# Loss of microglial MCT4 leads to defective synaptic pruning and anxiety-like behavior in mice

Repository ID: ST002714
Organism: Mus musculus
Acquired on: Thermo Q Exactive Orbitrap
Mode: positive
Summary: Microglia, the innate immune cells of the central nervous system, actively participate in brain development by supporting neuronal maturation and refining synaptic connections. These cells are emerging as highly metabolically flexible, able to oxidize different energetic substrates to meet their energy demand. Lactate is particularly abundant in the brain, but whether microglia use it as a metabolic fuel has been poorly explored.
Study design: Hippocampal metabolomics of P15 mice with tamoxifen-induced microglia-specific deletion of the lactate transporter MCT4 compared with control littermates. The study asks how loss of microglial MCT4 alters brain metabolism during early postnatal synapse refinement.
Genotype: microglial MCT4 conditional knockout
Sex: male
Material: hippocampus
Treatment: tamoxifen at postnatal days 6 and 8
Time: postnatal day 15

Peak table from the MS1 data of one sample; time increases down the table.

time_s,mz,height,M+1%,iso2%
25,154.984,9.4e4,-,-
25,140.002,5.1e4,-,-
25,131.970,4.1e4,-,-
25,372.882,3.9e4,-,-
25,371.036,3.5e4,-,-
25,199.076,3.4e4,-,-
25,241.998,3.2e4,-,-
25,353.834,3.1e4,-,-
25,125.972,3.0e4,-,-
25,125.003,2.9e4,-,-
25,79.498,4.2e4,-,-
25,269.284,3.6e4,-,-
25,187.133,3.5e4,-,-
25,105.520,3.1e4,-,-
25,89.071,2.8e4,-,-
25,209.079,2.8e4,-,-
25,170.958,7.5e4,-,-
25,141.965,4.0e4,-,-
25,111.081,3.7e4,-,-
25,168.010,3.4e4,-,-
25,153.128,3.3e4,-,-
25,135.117,3.2e4,-,-
25,87.055,3.1e4,-,-
25,130.492,3.0e4,-,-
26,90.009,1.5e5,-,-
26,223.963,3.8e4,-,-
26,189.980,3.6e4,-,-
26,122.019,3.0e4,-,-
26,99.959,2.8e4,-,-
26,288.891,4.1e4,-,-
26,404.816,4.0e4,-,-
26,131.980,3.6e4,-,-
26,234.928,3.4e4,-,-
26,110.009,3.3e4,-,-
26,264.873,3.1e4,-,-
26,88.525,3.2e4,-,-
27,111.538,3.1e4,-,-
27,401.874,3.0e4,-,-
27,151.076,3.6e4,-,-
27,153.011,3.4e4,-,-
27,132.066,2.9e4,-,-
27,129.959,3.0e4,-,-
27,119.037,2.6e4,-,-
28,111.055,3.0e4,-,-
28,97.029,3.3e4,-,-
28,162.034,2.9e4,-,-
28,69.070,2.8e4,-,-
28,151.112,2.7e4,-,-
28,135.970,2.6e4,-,-
28,100.033,1.8e5,-,-
28,77.001,3.0e4,-,-
28,186.930,2.7e4,-,-
28,125.964,2.7e4,-,-
28,173.030,2.6e4,-,-
28,151.983,2.6e4,-,-
28,269.247,2.3e4,-,-
29,211.169,3.3e4,-,-
29,136.076,3.0e4,-,-
29,90.009,1.6e5,-,-
29,137.060,3.0e4,-,-
29,214.988,3.0e4,-,-
30,68.993,2.1e5,-,-
30,110.016,1.2e5,-,-
30,195.099,3.6e4,-,-
30,154.984,1.2e5,-,-
30,126.990,1.1e5,-,-
30,111.024,5.4e4,-,-
30,132.987,4.0e4,-,-
30,275.938,3.9e4,-,-
30,131.082,3.4e4,-,-
30,234.928,3.3e4,-,-
30,401.874,3.0e4,-,-
30,124.051,2.9e4,-,-
30,242.873,2.5e4,-,-
30,113.968,1.0e5,-,-
30,154.985,9.6e4,-,-
30,87.092,5.4e4,-,-
30,212.945,4.7e4,-,-
30,150.014,4.5e4,-,-
30,350.893,3.9e4,-,-
30,263.899,3.9e4,-,-
30,155.001,3.7e4,-,-
30,143.011,3.6e4,-,-
30,113.007,3.5e4,-,-
30,87.055,3.4e4,-,-
30,187.964,3.4e4,-,-
30,197.154,3.1e4,-,-
30,145.086,2.9e4,-,-
30,187.133,2.9e4,-,-
30,227.164,2.8e4,-,-
31,90.977,5.2e5,-,-
31,110.024,1.2e5,-,-
31,339.860,3.9e4,-,-
31,227.128,3.5e4,-,-
31,372.882,3.4e4,-,-
31,105.520,3.1e4,-,-
31,136.112,3.0e4,-,-
31,107.529,4.5e4,-,-
32,98.995,2.9e4,-,-
32,391.284,2.5e4,-,-
